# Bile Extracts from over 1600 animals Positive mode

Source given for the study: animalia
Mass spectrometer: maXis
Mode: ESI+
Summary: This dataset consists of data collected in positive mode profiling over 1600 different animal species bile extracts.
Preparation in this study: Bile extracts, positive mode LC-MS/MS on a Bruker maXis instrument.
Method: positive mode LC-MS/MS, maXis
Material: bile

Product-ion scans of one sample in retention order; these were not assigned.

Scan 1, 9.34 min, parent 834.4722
146.9796 (4), 184.0713 (12), 261.1431 (14), 331.2240 (6), 336.0645 (11), 361.2133 (7), 376.1682 (41), 377.1744 (12), 378.1475 (7), 406.1415 (100), 407.1478 (39), 408.1378 (12), 438.1505 (8), 454.1445 (19), 455.1473 (7), 509.2341 (7), 525.2277 (6), 526.2332 (6), 542.2324 (10), 543.2283 (4), 558.2652 (7), 644.3016 (8), 648.3467 (7), 649.5076 (5), 706.3923 (4), 734.3829 (10), 806.4800 (5), 834.4716 (39)

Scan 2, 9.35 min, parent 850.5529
146.9815 (52), 164.9902 (5), 271.1499 (4), 422.1152 (10), 422.1583 (5), 467.2550 (4), 576.5071 (4), 577.5146 (17), 578.5076 (6), 597.4661 (5), 599.5020 (44), 600.5096 (14), 601.4990 (4), 723.3668 (4), 723.4884 (43), 724.4989 (18), 725.4979 (4), 726.4947 (4), 780.5336 (11), 781.5568 (8), 782.3569 (4), 782.5695 (100), 783.4541 (7), 783.5732 (47), 784.5652 (15), 785.5910 (4), 848.4630 (4), 848.5347 (4)

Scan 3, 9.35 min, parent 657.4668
97.0774 (3), 189.0878 (14), 221.0961 (4), 221.1153 (13), 223.1149 (3), 235.1279 (17), 236.1225 (4), 249.1377 (6), 251.1281 (3), 263.1674 (4), 275.1228 (100), 276.1260 (11), 277.1295 (4), 305.2158 (3), 329.1980 (3), 333.2443 (4), 345.2001 (20), 346.1928 (5), 347.2280 (5), 349.2417 (3), 351.2324 (5), 374.2408 (3), 379.2324 (5), 404.1486 (3), 413.3176 (3), 655.4817 (5), 655.5229 (4), 657.4698 (9)

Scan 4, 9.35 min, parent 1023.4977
146.9790 (5), 209.0812 (5), 265.1135 (3), 295.1450 (7), 307.2206 (4), 361.1801 (3), 404.1611 (6), 421.2342 (23), 547.3860 (4), 600.5203 (5), 603.4682 (4), 603.5304 (5), 625.4824 (5), 625.5204 (6), 723.4750 (5), 724.4290 (4), 749.4907 (7), 750.4892 (5), 782.5512 (4), 808.5850 (18), 809.5746 (11), 1005.4714 (7), 1019.5491 (4), 1019.7183 (4), 1020.5691 (5), 1021.4240 (5), 1021.4805 (8), 1023.4875 (100)

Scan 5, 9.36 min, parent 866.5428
146.9789 (49), 184.0720 (7), 406.1406 (30), 407.1423 (8), 408.1481 (8), 421.2273 (12), 465.2340 (8), 603.5267 (13), 604.5211 (6), 625.5127 (43), 626.5203 (18), 627.5421 (8), 656.4053 (7), 723.5117 (6), 737.5178 (10), 749.5118 (48), 750.4443 (7), 750.5196 (20), 751.5107 (8), 796.5190 (8), 796.5925 (13), 808.3971 (6), 808.4539 (14), 808.5847 (100), 809.4865 (12), 809.5916 (50), 810.5918 (17), 864.4279 (6)

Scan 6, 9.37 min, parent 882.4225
146.9776 (7), 259.1277 (20), 305.9797 (7), 366.1493 (7), 394.1415 (33), 395.1371 (7), 406.1089 (8), 406.1391 (12), 422.1391 (100), 423.1372 (20), 436.1586 (14), 499.0680 (11), 501.0901 (10), 553.3835 (43), 554.3881 (10), 559.1596 (9), 571.1636 (12), 587.1656 (33), 588.1712 (9), 589.1328 (9), 627.5155 (10), 751.5134 (14), 769.2751 (9), 770.2854 (8), 810.5868 (24), 811.5847 (9), 879.4153 (8), 882.4249 (75)

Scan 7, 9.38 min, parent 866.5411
146.9811 (68), 164.9930 (9), 184.0734 (6), 406.1335 (14), 407.1456 (5), 421.2292 (17), 603.4290 (4), 603.5429 (14), 604.5251 (8), 613.5148 (6), 625.5200 (40), 626.5217 (13), 656.4155 (4), 737.4912 (5), 749.4173 (7), 749.5060 (43), 750.5082 (21), 782.5693 (6), 796.5370 (11), 796.5862 (10), 797.5682 (8), 808.4231 (5), 808.5798 (100), 809.5798 (43), 810.5837 (17), 863.6027 (5), 864.6034 (5), 866.5370 (12)

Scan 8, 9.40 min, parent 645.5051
124.0850 (5), 147.0996 (3), 172.1068 (3), 209.0927 (4), 209.1156 (4), 231.1665 (3), 275.1302 (3), 285.1700 (4), 317.2422 (4), 324.2030 (4), 333.2141 (8), 333.2467 (9), 338.2559 (3), 347.2095 (7), 348.2220 (3), 349.2346 (21), 350.2420 (3), 351.1903 (10), 351.2497 (100), 352.2530 (24), 353.2404 (3), 382.1185 (4), 421.2040 (3), 421.2377 (8), 422.2524 (4), 561.4949 (6), 643.4938 (44), 645.5053 (89)

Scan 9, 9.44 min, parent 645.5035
155.0651 (2), 164.9147 (4), 209.1204 (6), 223.0322 (2), 246.1826 (2), 264.2586 (3), 277.1690 (2), 280.0896 (2), 321.1377 (3), 333.2465 (3), 334.2323 (2), 347.2090 (2), 349.2350 (20), 350.2352 (4), 351.2537 (35), 353.2543 (3), 363.2451 (4), 411.2575 (3), 457.3638 (2), 505.3224 (2), 560.4982 (3), 608.4114 (6), 642.4534 (3), 643.2647 (2), 643.3939 (5), 643.4587 (14), 643.4955 (18), 645.5098 (100)

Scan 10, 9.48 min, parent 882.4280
146.9827 (19), 259.1305 (28), 366.1459 (21), 394.1391 (28), 406.1370 (20), 421.2318 (20), 422.1399 (89), 423.1355 (25), 436.1556 (27), 473.0244 (11), 499.0790 (22), 538.2518 (13), 553.3840 (34), 554.4028 (18), 559.1573 (15), 571.1525 (15), 587.1650 (30), 588.1717 (13), 627.5211 (15), 751.4875 (13), 751.5250 (11), 810.5921 (37), 811.5720 (17), 811.6097 (15), 879.4059 (11), 879.4523 (12), 880.6675 (11), 882.4274 (100)

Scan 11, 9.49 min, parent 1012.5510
146.9822 (15), 226.9330 (6), 321.1362 (7), 421.2260 (38), 422.2383 (12), 603.5382 (5), 604.5421 (6), 613.4406 (8), 613.4882 (13), 615.4929 (10), 625.4588 (6), 625.5197 (20), 626.5231 (6), 627.5040 (5), 749.5132 (41), 750.4707 (8), 750.5191 (13), 782.5417 (9), 808.4109 (5), 808.5817 (100), 809.5881 (60), 810.5927 (16), 876.5734 (7), 877.5886 (6), 1009.5750 (5), 1009.6552 (5), 1009.7241 (5), 1010.5869 (8)

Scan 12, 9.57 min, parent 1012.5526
146.9797 (29), 321.1493 (6), 421.2267 (34), 422.2242 (5), 469.2639 (4), 603.5356 (5), 613.4660 (6), 615.4968 (5), 625.5222 (28), 626.5176 (7), 723.4981 (5), 749.4167 (7), 749.5059 (32), 750.4346 (5), 750.5153 (15), 751.5218 (8), 808.5857 (100), 809.4656 (5), 809.5856 (41), 810.5995 (14), 811.6004 (5), 876.5336 (7), 876.5844 (10), 877.5798 (4), 1008.5107 (5), 1008.6073 (4), 1010.4835 (10), 1012.5605 (7)
